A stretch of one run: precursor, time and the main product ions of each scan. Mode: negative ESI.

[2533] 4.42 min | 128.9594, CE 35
mz = np.array([61.031,113.025,52.953])
I = np.array([100,90,88])

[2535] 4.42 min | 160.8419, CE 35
mz = np.array([160.842,59.013,116.928,135.850,63.095,89.990,53.062])
I = np.array([100,39,24,20,20,18,16])

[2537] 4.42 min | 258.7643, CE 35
mz = np.array([108.902,110.899,182.969,149.998,59.013,199.169,150.005,149.977,213.871,72.884,60.888,99.918,210.966])
I = np.array([100,79,30,18,17,17,13,12,12,12,11,10,10])

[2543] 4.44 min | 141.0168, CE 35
mz = np.array([59.014])
I = np.array([100])

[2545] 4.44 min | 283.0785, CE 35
mz = np.array([61.988])
I = np.array([100])

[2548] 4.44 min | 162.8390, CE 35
mz = np.array([162.839,61.988,55.517,57.765,104.322,50.570])
I = np.array([100,34,23,21,19,17])

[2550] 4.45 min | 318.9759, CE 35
mz = np.array([245.043,152.995,78.959,94.925,171.006,92.927,244.975,101.095,176.083,65.954,55.064])
I = np.array([100,68,42,33,25,17,7,7,7,6,6])

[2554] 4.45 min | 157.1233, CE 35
mz = np.array([59.014])
I = np.array([100])

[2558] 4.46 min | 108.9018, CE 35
mz = np.array([73.605,54.928,74.549,104.318,63.909,59.867,58.837])
I = np.array([100,97,95,94,86,85,77])

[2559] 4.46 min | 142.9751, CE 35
mz = np.array([59.014])
I = np.array([100])

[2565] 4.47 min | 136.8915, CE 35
mz = np.array([136.891,99.925,61.988,93.034,116.969,87.915])
I = np.array([100,38,20,20,12,12])

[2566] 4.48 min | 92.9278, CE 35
mz = np.array([65.014,59.013,71.951,87.089,88.006,84.088,50.071])
I = np.array([100,93,51,48,42,41,40])

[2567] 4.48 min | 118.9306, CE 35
mz = np.array([59.014])
I = np.array([100])

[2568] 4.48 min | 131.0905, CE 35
mz = np.array([131.090,100.933,108.844,56.994])
I = np.array([100,51,35,27])

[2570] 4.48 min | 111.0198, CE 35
mz = np.array([111.019,56.814,79.326,76.028,70.235,100.215,75.388,105.450,88.779])
I = np.array([100,92,92,90,87,86,83,83,82])

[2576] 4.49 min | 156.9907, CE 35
mz = np.array([59.014])
I = np.array([100])

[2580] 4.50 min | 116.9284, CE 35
mz = np.array([73.029,99.925,116.928,59.013,99.008])
I = np.array([100,22,18,8,5])

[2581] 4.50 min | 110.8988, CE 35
mz = np.array([83.098,108.021,71.096])
I = np.array([100,100,86])

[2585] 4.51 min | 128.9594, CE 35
mz = np.array([59.013,61.083,57.034,82.036])
I = np.array([100,79,68,63])

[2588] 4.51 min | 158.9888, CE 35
mz = np.array([59.014,61.018,149.996,116.928])
I = np.array([100,6,5,4])

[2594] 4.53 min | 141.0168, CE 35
mz = np.array([59.014])
I = np.array([100])

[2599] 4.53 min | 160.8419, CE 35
mz = np.array([160.841,59.013,116.928,110.081,121.939,116.140,98.972,80.900])
I = np.array([100,28,25,23,22,21,21,21])

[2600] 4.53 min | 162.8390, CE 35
mz = np.array([162.838,61.988,156.145,115.065,58.065])
I = np.array([100,33,25,25,24])

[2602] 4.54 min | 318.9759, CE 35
mz = np.array([245.043,152.995,78.959,150.041,94.924,92.928,171.006,133.015,282.084,226.914,106.935,287.878,311.976,57.062,96.129])
I = np.array([100,60,41,36,34,26,26,12,11,10,9,9,9,8,8])

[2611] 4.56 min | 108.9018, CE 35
mz = np.array([78.964,78.033,93.103,75.901,105.959,78.959,81.094,72.003,80.918,88.959,89.901,85.109,88.118,62.925,88.008,78.887,75.956,70.884,55.026,91.105,62.071])
I = np.array([100,99,97,92,92,92,91,90,87,87,86,85,84,83,82,80,80,78,77,75,70])

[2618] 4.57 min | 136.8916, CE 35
mz = np.array([136.891,93.034,61.988,99.925,123.967,75.014,55.892])
I = np.array([100,28,25,23,12,12,12])

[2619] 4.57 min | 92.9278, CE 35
mz = np.array([59.013,65.014,56.944,84.971])
I = np.array([100,56,38,27])

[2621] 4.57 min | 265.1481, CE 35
mz = np.array([59.013,96.960,101.024,265.147,142.014])
I = np.array([100,85,44,44,25])

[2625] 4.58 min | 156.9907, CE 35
mz = np.array([59.014])
I = np.array([100])

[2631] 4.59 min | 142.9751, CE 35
mz = np.array([59.014])
I = np.array([100])

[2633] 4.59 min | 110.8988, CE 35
mz = np.array([72.903,83.009,96.908])
I = np.array([100,87,78])

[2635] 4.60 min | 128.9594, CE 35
mz = np.array([69.012,55.901,98.064,123.965])
I = np.array([100,96,72,71])

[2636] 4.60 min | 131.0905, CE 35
mz = np.array([131.090,122.071,51.023,60.906,55.962,67.924])
I = np.array([100,23,22,22,22,20])

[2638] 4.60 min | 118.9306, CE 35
mz = np.array([59.014])
I = np.array([100])

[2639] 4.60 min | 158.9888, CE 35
mz = np.array([59.013,61.018])
I = np.array([100,5])

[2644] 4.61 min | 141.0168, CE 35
mz = np.array([59.014])
I = np.array([100])

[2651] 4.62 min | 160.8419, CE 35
mz = np.array([160.842,116.928,59.013,127.149,100.123,120.124,65.908])
I = np.array([100,18,18,16,15,15,13])

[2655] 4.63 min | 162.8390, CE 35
mz = np.array([162.839,61.988,148.185,85.073,55.995])
I = np.array([100,31,15,15,14])

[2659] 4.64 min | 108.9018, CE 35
mz = np.array([97.548,67.029,78.148,56.987,59.161,63.635,88.427,56.038,51.334])
I = np.array([100,83,83,73,72,71,70,69,63])

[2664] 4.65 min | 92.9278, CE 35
mz = np.array([65.014,59.013,83.935,81.055])
I = np.array([100,62,42,37])

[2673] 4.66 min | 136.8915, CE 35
mz = np.array([136.891,99.925,61.988,66.949,76.074,70.036])
I = np.array([100,50,15,13,12,12])

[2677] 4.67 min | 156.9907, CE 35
mz = np.array([59.014])
I = np.array([100])

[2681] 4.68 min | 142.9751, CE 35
mz = np.array([59.014])
I = np.array([100])

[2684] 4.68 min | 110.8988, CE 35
mz = np.array([70.046,83.908,69.065])
I = np.array([100,98,97])

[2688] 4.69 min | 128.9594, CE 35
mz = np.array([52.241,115.231,118.654,68.851,52.834,83.968,68.353,57.271,88.090])
I = np.array([100,82,75,71,71,70,67,67,66])

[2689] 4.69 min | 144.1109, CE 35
mz = np.array([144.110,60.017])
I = np.array([100,37])

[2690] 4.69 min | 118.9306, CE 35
mz = np.array([59.014])
I = np.array([100])

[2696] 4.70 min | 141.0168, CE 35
mz = np.array([59.014])
I = np.array([100])

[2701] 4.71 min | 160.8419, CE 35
mz = np.array([160.842,59.013,155.864,93.035,117.839,89.096,94.967,63.062,91.076,112.041])
I = np.array([100,22,19,19,18,17,17,16,16,16])

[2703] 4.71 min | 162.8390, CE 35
mz = np.array([162.838,61.988,106.788,137.732,142.754,76.335,61.443])
I = np.array([100,42,25,19,18,18,17])

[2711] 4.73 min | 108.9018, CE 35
mz = np.array([51.061,70.025,59.924,70.972,73.904])
I = np.array([100,98,90,85,78])

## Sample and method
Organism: Vibrio cholerae
Instrument: Thermo Fusion Orbitrap
Study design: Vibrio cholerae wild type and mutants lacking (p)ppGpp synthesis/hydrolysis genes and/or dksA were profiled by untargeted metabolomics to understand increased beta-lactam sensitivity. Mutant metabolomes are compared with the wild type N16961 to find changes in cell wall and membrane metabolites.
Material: bacterial cells
Method: hilic neg
Genotype: wild type
Strain: N16961 background
Run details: sample source: Bacterial origin
Study: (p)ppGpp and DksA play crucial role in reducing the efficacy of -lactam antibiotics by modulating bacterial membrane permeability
